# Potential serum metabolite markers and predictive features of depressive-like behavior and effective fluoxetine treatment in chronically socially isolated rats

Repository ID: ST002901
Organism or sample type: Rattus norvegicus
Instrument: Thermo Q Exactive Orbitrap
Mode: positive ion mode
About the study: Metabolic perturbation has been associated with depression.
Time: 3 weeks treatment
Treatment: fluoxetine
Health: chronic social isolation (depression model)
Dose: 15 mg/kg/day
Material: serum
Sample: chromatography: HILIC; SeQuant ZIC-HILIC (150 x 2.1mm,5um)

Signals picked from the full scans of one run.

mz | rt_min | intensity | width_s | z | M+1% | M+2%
250.0914 | 12.96 | 3.7e4 | 20 | - | - | -
121.0646 | 12.96 | 3.5e4 | 198 | - | - | -
320.1629 | 12.96 | 3.5e4 | 13 | - | - | -
188.0702 | 12.96 | 2.5e4 | 168 | - | - | -
261.1076 | 12.96 | 2.3e4 | 26 | - | - | -
180.0863 | 13.01 | 1.6e5 | 20 | - | - | -
425.2110 | 13.01 | 1.1e5 | 13 | - | - | -
259.0913 | 13.01 | 5.2e4 | 17 | - | - | -
140.0104 | 13.01 | 3.8e4 | 13 | - | - | -
98.9840 | 13.01 | 3.7e4 | 17 | - | - | -
122.0598 | 13.01 | 2.8e4 | 93 | - | - | -
566.3198 | 13.01 | 2.1e4 | 17 | - | - | -
174.1122 | 13.01 | 1.9e4 | 50 | - | - | -
235.0920 | 13.07 | 7.4e5 | 13 | - | - | -
298.1002 | 13.07 | 6.1e5 | 13 | - | - | -
305.1448 | 13.07 | 4.0e5 | 13 | - | - | -
320.0822 | 13.07 | 2.1e5 | 13 | - | - | -
522.2019 | 13.07 | 1.8e5 | 13 | - | - | -
342.0641 | 13.07 | 1.1e5 | 13 | - | - | -
138.1023 | 13.07 | 1.1e5 | 30 | - | - | -
83.0513 | 13.07 | 9.1e4 | 17 | - | - | -
268.1019 | 13.07 | 5.4e4 | 23 | - | - | -
168.0652 | 13.07 | 4.2e4 | 220 | - | - | -
521.3417 | 13.07 | 3.3e4 | 99 | - | - | -
105.0738 | 13.07 | 2.9e4 | 211 | - | - | -
83.0451 | 13.07 | 2.5e4 | 86 | - | - | -
74.0963 | 13.13 | 1.6e6 | 66 | - | - | -
144.9819 | 13.13 | 1.1e6 | 83 | - | - | -
88.0755 | 13.13 | 8.2e5 | 96 | - | - | -
84.0806 | 13.13 | 6.5e5 | 46 | - | - | -
130.1588 | 13.13 | 4.9e5 | 20 | - | - | -
146.9801 | 13.13 | 4.5e5 | 171 | - | - | -
120.0806 | 13.13 | 3.0e5 | 128 | - | - | -
124.0886 | 13.13 | 1.3e5 | 50 | - | - | -
758.5671 | 13.13 | 8.0e4 | 129 | - | - | -
220.0815 | 13.13 | 6.1e4 | 23 | - | - | -
99.0551 | 13.13 | 5.4e4 | 299 | - | - | -
215.1023 | 13.13 | 5.1e4 | 13 | - | - | -
81.0422 | 13.13 | 4.7e4 | 96 | - | - | -
140.0704 | 13.13 | 4.5e4 | 83 | - | - | -
782.5661 | 13.13 | 4.3e4 | 142 | 1 | 52 | -
810.5965 | 13.13 | 4.0e4 | 293 | - | - | -
123.0806 | 13.13 | 3.7e4 | 93 | - | - | -
240.1336 | 13.13 | 3.2e4 | 23 | - | - | -
376.3199 | 13.13 | 2.7e4 | 47 | - | - | -
242.0752 | 13.13 | 2.5e4 | 63 | - | - | -
178.0859 | 13.13 | 2.4e4 | 201 | - | - | -
96.0572 | 13.13 | 2.2e4 | 198 | - | - | -
152.1068 | 13.13 | 2.2e4 | 69 | - | - | -
182.0089 | 13.13 | 2.0e4 | 66 | - | - | -
133.0606 | 13.18 | 2.1e5 | 13 | - | - | -
66.0339 | 13.18 | 1.4e5 | 889 | - | - | -
158.9638 | 13.18 | 9.2e4 | 69 | - | - | -
270.9769 | 13.18 | 7.4e4 | 53 | - | - | -
243.0945 | 13.18 | 6.4e4 | 23 | - | - | -
216.9223 | 13.18 | 4.3e4 | 43 | - | - | -
241.0289 | 13.18 | 3.5e4 | 50 | - | - | -
112.0867 | 13.18 | 2.8e4 | 161 | - | - | -
191.0399 | 13.18 | 2.7e4 | 60 | - | - | -
204.0864 | 13.18 | 2.7e4 | 13 | - | - | -
295.0952 | 13.24 | 1.1e5 | 13 | - | - | -
647.8160 | 13.24 | 5.6e4 | 13 | - | - | -
260.1233 | 13.24 | 4.1e4 | 23 | - | - | -
151.0612 | 13.24 | 2.0e4 | 53 | - | - | -
103.9551 | 13.29 | 3.5e4 | 106 | - | - | -
147.9833 | 13.29 | 2.7e4 | 122 | - | - | -
238.0816 | 13.29 | 2.3e4 | 27 | - | - | -
100.0788 | 13.29 | 2.3e4 | 50 | - | - | -
169.0968 | 13.34 | 5.7e5 | 27 | 1 | 11 | -
152.0703 | 13.34 | 4.5e5 | 30 | 1 | 9 | -
134.0598 | 13.34 | 8.5e4 | 30 | - | - | -
338.1548 | 13.34 | 6.1e4 | 20 | - | - | -
151.0863 | 13.34 | 6.0e4 | 33 | - | - | -
145.9852 | 13.34 | 4.7e4 | 168 | - | - | -
354.9310 | 13.34 | 4.4e4 | 23 | - | - | -
130.0609 | 13.34 | 3.3e4 | 73 | - | - | -
118.1224 | 13.34 | 2.9e4 | 129 | - | - | -
118.0904 | 13.34 | 2.8e4 | 30 | - | - | -
81.0481 | 13.34 | 2.4e4 | 43 | - | - | -
112.0391 | 13.34 | 2.0e4 | 20 | - | - | -
137.9982 | 13.34 | 2.0e4 | 37 | - | - | -
138.0660 | 13.34 | 2.0e4 | 37 | - | - | -
246.0942 | 13.40 | 2.3e5 | 33 | 1 | 12 | -
224.1124 | 13.40 | 1.8e5 | 27 | - | - | -
206.1019 | 13.40 | 9.5e4 | 37 | - | - | -
110.0599 | 13.40 | 8.3e4 | 250 | - | - | -
124.0756 | 13.40 | 5.7e4 | 125 | - | - | -
88.0505 | 13.40 | 4.9e4 | 96 | - | - | -
290.0863 | 13.40 | 2.9e4 | 17 | - | - | -
189.0867 | 13.40 | 2.6e4 | 37 | - | - | -
254.0934 | 13.40 | 2.5e4 | 40 | - | - | -
256.1749 | 13.40 | 2.3e4 | 79 | - | - | -
167.0813 | 13.40 | 2.2e4 | 96 | - | - | -
582.2919 | 13.46 | 1.2e6 | 17 | 2 | 60 | -
698.3397 | 13.46 | 4.3e5 | 14 | 2 | 77 | -
79.0290 | 13.46 | 3.0e5 | 385 | - | - | -
668.3342 | 13.46 | 2.7e5 | 14 | 2 | 76 | -
238.1544 | 13.46 | 1.9e5 | 14 | - | - | -
288.1910 | 13.46 | 1.8e5 | 20 | 1 | 17 | -
243.1445 | 13.46 | 1.7e5 | 17 | - | - | -
302.1339 | 13.46 | 1.0e5 | 17 | - | - | -
262.1026 | 13.46 | 8.9e4 | 10 | - | - | -
100.0392 | 13.46 | 4.4e4 | 148 | - | - | -
254.1494 | 13.46 | 4.1e4 | 23 | - | - | -
266.1591 | 13.51 | 3.9e5 | 13 | - | - | -
589.3178 | 13.51 | 3.6e4 | 20 | - | - | -
219.0971 | 13.51 | 3.5e4 | 43 | - | - | -
188.0915 | 13.51 | 3.0e4 | 86 | - | - | -
174.0814 | 13.51 | 2.3e4 | 33 | - | - | -
145.0969 | 13.51 | 2.1e4 | 23 | - | - | -
811.6011 | 13.51 | 2.1e4 | 46 | - | - | -
70.3117 | 13.57 | 1.2e5 | 13 | - | - | -
643.8062 | 13.57 | 8.5e4 | 13 | - | - | -
70.3675 | 13.57 | 4.4e4 | 13 | - | - | -
189.0730 | 13.57 | 4.2e4 | 66 | - | - | -
156.1016 | 13.57 | 2.5e4 | 83 | - | - | -
290.0320 | 13.63 | 1.7e5 | 13 | - | - | -
474.2548 | 13.63 | 1.0e5 | 17 | 2 | 37 | -
126.0547 | 13.63 | 7.8e4 | 286 | - | - | -
309.1287 | 13.63 | 7.1e4 | 13 | - | - | -
808.5803 | 13.63 | 2.6e4 | 83 | - | - | -
566.3202 | 13.63 | 2.2e4 | 23 | - | - | -
154.0584 | 13.63 | 2.2e4 | 46 | - | - | -
777.3741 | 13.68 | 1.1e6 | 13 | 2 | 81 | -
60.0446 | 13.68 | 2.2e5 | 23 | - | - | -
135.0026 | 13.68 | 1.6e5 | 66 | - | - | -
788.3649 | 13.68 | 8.3e4 | 13 | - | - | -
246.1077 | 13.68 | 7.6e4 | 13 | - | - | -
213.1341 | 13.68 | 5.9e4 | 13 | - | - | -
393.2964 | 13.68 | 4.9e4 | 63 | - | - | -
325.1598 | 13.68 | 3.3e4 | 13 | - | - | -
100.0789 | 13.68 | 2.6e4 | 30 | - | - | -
159.1126 | 13.68 | 2.3e4 | 23 | - | - | -
127.0499 | 13.68 | 2.1e4 | 20 | - | - | -
260.0523 | 13.73 | 2.0e5 | 13 | - | - | -
238.0888 | 13.73 | 7.3e4 | 112 | - | - | -
227.1749 | 13.73 | 6.3e4 | 20 | - | - | -
250.1771 | 13.73 | 5.7e4 | 66 | - | - | -
305.1237 | 13.73 | 5.5e4 | 26 | - | - | -
83.0404 | 13.73 | 5.0e4 | 46 | - | - | -
107.9666 | 13.73 | 4.7e4 | 27 | - | - | -
109.0758 | 13.73 | 4.3e4 | 36 | - | - | -
406.3281 | 13.73 | 2.9e4 | 53 | - | - | -
238.0822 | 13.73 | 2.5e4 | 20 | - | - | -
182.0922 | 13.79 | 3.0e5 | 16 | - | - | -
100.0721 | 13.79 | 2.6e4 | 63 | - | - | -
84.0806 | 13.90 | 8.1e5 | 13 | - | - | -
187.1438 | 13.90 | 2.5e5 | 13 | - | - | -
392.1044 | 13.90 | 8.6e4 | 20 | - | - | -
103.0864 | 13.90 | 6.8e4 | 119 | - | - | -
83.0799 | 13.90 | 5.4e4 | 49 | - | - | -
126.0183 | 13.90 | 4.3e4 | 46 | - | - | -
92.0367 | 13.90 | 3.2e4 | 161 | - | - | -
128.0815 | 13.90 | 3.1e4 | 240 | - | - | -
170.1284 | 13.90 | 2.9e4 | 152 | - | - | -
296.0649 | 13.95 | 1.4e6 | 16 | 1 | 7 | 7
221.1102 | 13.95 | 1.4e6 | 315 | - | - | -
221.0179 | 13.95 | 1.0e6 | 16 | 1 | 5 | -
124.9994 | 13.95 | 7.8e5 | 16 | - | - | -
794.2948 | 13.95 | 7.7e5 | 10 | 1 | 28 | -
84.0572 | 13.95 | 7.4e5 | 56 | - | - | -
259.1069 | 13.95 | 7.2e5 | 16 | - | - | -
64.5263 | 13.95 | 5.6e5 | 16 | - | - | -
130.1588 | 13.95 | 5.2e5 | 49 | - | - | -
605.1809 | 13.95 | 4.2e5 | 16 | 1 | 19 | -
348.0784 | 13.95 | 3.9e5 | 23 | 1 | 13 | -
60.0445 | 13.95 | 3.0e5 | 20 | - | - | -
166.0260 | 13.95 | 2.9e5 | 13 | - | - | -
102.0660 | 13.95 | 2.6e5 | 43 | - | - | -
140.0104 | 13.95 | 2.5e5 | 16 | - | - | -
553.1671 | 13.95 | 2.2e5 | 16 | - | - | -
70.0651 | 13.95 | 2.0e5 | 75 | - | - | -
358.1119 | 13.95 | 1.8e5 | 13 | - | - | -
317.1574 | 13.95 | 1.5e5 | 16 | - | - | -
443.5870 | 13.95 | 1.4e5 | 16 | - | - | -
358.0340 | 13.95 | 1.3e5 | 16 | - | - | -
70.0216 | 13.95 | 8.3e4 | 16 | - | - | -
238.0863 | 13.95 | 8.2e4 | 145 | - | - | -
281.0881 | 13.95 | 7.9e4 | 16 | - | - | -
199.1800 | 13.95 | 6.5e4 | 85 | - | - | -
166.0612 | 13.95 | 5.9e4 | 13 | - | - | -
141.1019 | 13.95 | 5.6e4 | 23 | - | - | -
622.1701 | 13.95 | 5.1e4 | 20 | - | - | -
150.0548 | 13.95 | 4.6e4 | 253 | - | - | -
71.0709 | 13.95 | 3.5e4 | 13 | - | - | -
196.0036 | 13.95 | 2.7e4 | 56 | - | - | -
119.0602 | 13.95 | 2.6e4 | 76 | - | - | -
212.0949 | 13.95 | 2.4e4 | 72 | - | - | -
218.1381 | 13.95 | 2.3e4 | 36 | - | - | -
380.0154 | 13.95 | 2.2e4 | 20 | - | - | -
258.0913 | 14.01 | 6.0e5 | 16 | - | - | -
213.1594 | 14.01 | 1.9e5 | 16 | - | - | -
284.1056 | 14.01 | 1.3e5 | 16 | - | - | -
280.0706 | 14.01 | 6.9e4 | 16 | - | - | -
595.1521 | 14.01 | 4.4e4 | 16 | - | - | -
238.0267 | 14.01 | 4.1e4 | 23 | - | - | -
242.1023 | 14.01 | 3.6e4 | 89 | - | - | -
195.0051 | 14.01 | 3.4e4 | 56 | - | - | -
226.1643 | 14.01 | 3.0e4 | 96 | - | - | -
109.0714 | 14.01 | 2.7e4 | 165 | - | - | -
